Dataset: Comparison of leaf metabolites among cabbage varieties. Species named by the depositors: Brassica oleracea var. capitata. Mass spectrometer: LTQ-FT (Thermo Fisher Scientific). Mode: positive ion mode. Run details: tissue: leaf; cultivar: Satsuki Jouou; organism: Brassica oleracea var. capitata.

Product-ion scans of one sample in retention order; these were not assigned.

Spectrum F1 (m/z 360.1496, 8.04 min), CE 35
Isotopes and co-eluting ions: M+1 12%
127.1057:5 145.0107:3 163.0835:4 180.1182:6 198.0765:8 224.9484:2 241.1848:1 253.9018:2 271.1073:2 286.2242:1 288.8989:12 306.7232:4 323.9298:8 324.8943:100 331.9760:1 339.8319:1 342.2231:13 342.8835:41 351.1906:2

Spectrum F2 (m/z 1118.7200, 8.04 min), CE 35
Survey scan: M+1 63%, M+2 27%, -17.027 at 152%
676.1950:9 908.3986:42 909.9354:18 1100.4534:100

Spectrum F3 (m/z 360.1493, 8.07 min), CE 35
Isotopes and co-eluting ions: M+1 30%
145.0586:4 162.9051:5 180.1384:5 198.1248:5 207.1476:1 246.8072:1 253.9050:3 259.1069:4 288.8565:16 306.3249:2 306.9564:9 323.1254:1 324.2493:24 324.9306:100 342.1308:16 342.9046:57

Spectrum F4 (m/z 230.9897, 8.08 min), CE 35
114.0569:20 117.0959:5 126.9794:14 130.0723:18 145.0920:14 145.9537:4 159.2072:78 161.0960:9 167.8827:3 174.9048:14 185.1924:41 187.0185:6 188.0054:11 194.8515:8 198.9893:50 212.1303:38 213.0312:100 214.1744:94

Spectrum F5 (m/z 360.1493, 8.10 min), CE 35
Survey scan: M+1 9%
118.1155:4 145.1775:5 162.9220:7 180.0927:7 180.9925:4 198.1054:6 204.2500:2 247.1658:2 258.8889:4 271.0811:2 271.9900:1 276.7036:8 279.7173:2 289.1290:10 297.8120:1 300.2698:3 306.9266:9 323.1718:1 324.3395:24 324.9681:100 329.3741:2 342.7442:72

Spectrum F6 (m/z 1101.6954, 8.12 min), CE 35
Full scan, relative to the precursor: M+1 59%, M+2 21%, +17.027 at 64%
339.2220:6 372.0369:1 391.2829:3 485.3316:21 486.2648:6 504.2929:6 514.1838:3 536.2876:2 598.2390:3 607.2766:14 619.2982:2 632.3411:4 637.2371:1 647.2595:29 665.2498:100 730.3575:2 745.2067:3 778.4927:1 833.5120:1 834.3789:2 875.4448:2 891.3964:7 892.3292:6 970.5853:7 988.4822:4 1043.4062:22 1073.5717:5 1083.5956:30

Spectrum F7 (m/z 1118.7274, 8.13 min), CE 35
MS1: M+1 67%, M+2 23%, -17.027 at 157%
597.4445:100 911.0134:84

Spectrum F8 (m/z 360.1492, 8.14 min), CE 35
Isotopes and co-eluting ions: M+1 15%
127.0555:4 144.9691:1 162.9950:7 180.1117:6 180.8882:1 198.0408:4 253.8784:2 258.3128:2 258.9431:1 276.7019:5 288.1674:3 289.1805:5 306.8456:8 324.7603:100 335.6955:1 342.2058:18 342.8533:47

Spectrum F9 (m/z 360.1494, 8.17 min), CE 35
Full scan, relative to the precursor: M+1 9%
118.1437:7 145.0791:2 162.9733:7 180.2195:7 198.2390:8 254.0509:1 258.0631:2 258.9677:4 276.7019:4 279.9073:2 282.8922:2 287.2800:1 288.3193:2 289.0070:8 306.1013:2 306.7190:13 314.1451:1 315.9727:3 322.6730:1 324.0081:23 324.9354:100 327.9214:1 341.8652:7 342.8562:76

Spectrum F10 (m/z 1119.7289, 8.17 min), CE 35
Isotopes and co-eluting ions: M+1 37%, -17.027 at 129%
1102.6633:100

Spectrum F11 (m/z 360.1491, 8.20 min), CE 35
127.1414:3 145.0818:3 162.9626:7 180.0592:7 198.1126:5 258.7758:3 276.8877:3 282.9935:1 288.2214:2 288.9458:11 289.9635:1 306.9100:8 316.0835:2 322.7377:2 324.7301:100 342.0291:11 342.7629:44 343.3836:2

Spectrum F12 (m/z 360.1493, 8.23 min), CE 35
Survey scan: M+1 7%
144.9386:1 162.9935:6 180.0428:5 198.1279:7 254.0047:1 258.9548:3 276.7367:10 289.2658:4 297.7703:1 302.1193:1 306.2390:6 307.0069:5 324.6724:100 325.3573:3 342.0787:9 342.8156:51 345.2793:1

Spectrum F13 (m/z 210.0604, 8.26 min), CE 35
175.0270:6 192.9586:100

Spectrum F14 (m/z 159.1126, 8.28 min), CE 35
81.1049:1 97.0261:4 114.1344:4 115.0499:2 131.0134:7 141.0861:100 142.1417:20 146.8941:3 150.1012:2

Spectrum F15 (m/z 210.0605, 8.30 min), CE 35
175.0019:6 192.9328:100

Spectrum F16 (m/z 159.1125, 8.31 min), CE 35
72.0697:3 77.0196:3 85.0246:2 97.0013:9 98.9281:2 103.1280:5 113.1373:3 114.1310:5 115.1223:3 117.9634:1 127.0724:1 131.1201:7 141.0948:100 142.0459:30 150.0596:6

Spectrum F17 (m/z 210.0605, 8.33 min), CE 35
175.0304:6 192.9173:100

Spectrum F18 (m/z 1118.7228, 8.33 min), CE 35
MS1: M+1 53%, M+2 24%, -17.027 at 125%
695.2368:100

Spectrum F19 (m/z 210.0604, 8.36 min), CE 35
175.0425:5 192.9312:100

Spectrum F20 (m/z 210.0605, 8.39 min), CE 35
174.9516:6 192.9362:100

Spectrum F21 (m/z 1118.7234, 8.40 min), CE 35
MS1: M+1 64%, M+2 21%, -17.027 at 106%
666.9789:100

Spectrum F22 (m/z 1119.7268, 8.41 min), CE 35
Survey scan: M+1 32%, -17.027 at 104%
473.4185:100

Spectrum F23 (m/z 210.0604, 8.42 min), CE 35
175.0214:5 192.9173:100

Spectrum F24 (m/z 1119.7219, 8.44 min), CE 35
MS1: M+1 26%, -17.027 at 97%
624.6377:100 649.2739:35

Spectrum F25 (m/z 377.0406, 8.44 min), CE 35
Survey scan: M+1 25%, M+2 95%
307.9798:30 308.9955:100

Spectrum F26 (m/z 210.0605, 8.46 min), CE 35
175.0605:7 192.9536:100

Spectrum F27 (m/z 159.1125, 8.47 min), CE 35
97.0098:8 101.1263:1 103.1146:2 113.0346:4 114.1084:2 116.0710:2 117.1535:5 118.1510:1 131.0745:8 141.0986:100 142.1394:26 144.0137:1 149.9372:10

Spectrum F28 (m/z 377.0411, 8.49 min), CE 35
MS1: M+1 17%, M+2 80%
308.0092:34 308.9935:100

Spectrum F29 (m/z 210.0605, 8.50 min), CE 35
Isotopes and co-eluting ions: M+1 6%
174.9425:5 192.9423:100

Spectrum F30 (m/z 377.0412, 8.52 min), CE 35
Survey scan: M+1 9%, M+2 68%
307.9661:29 308.9615:100
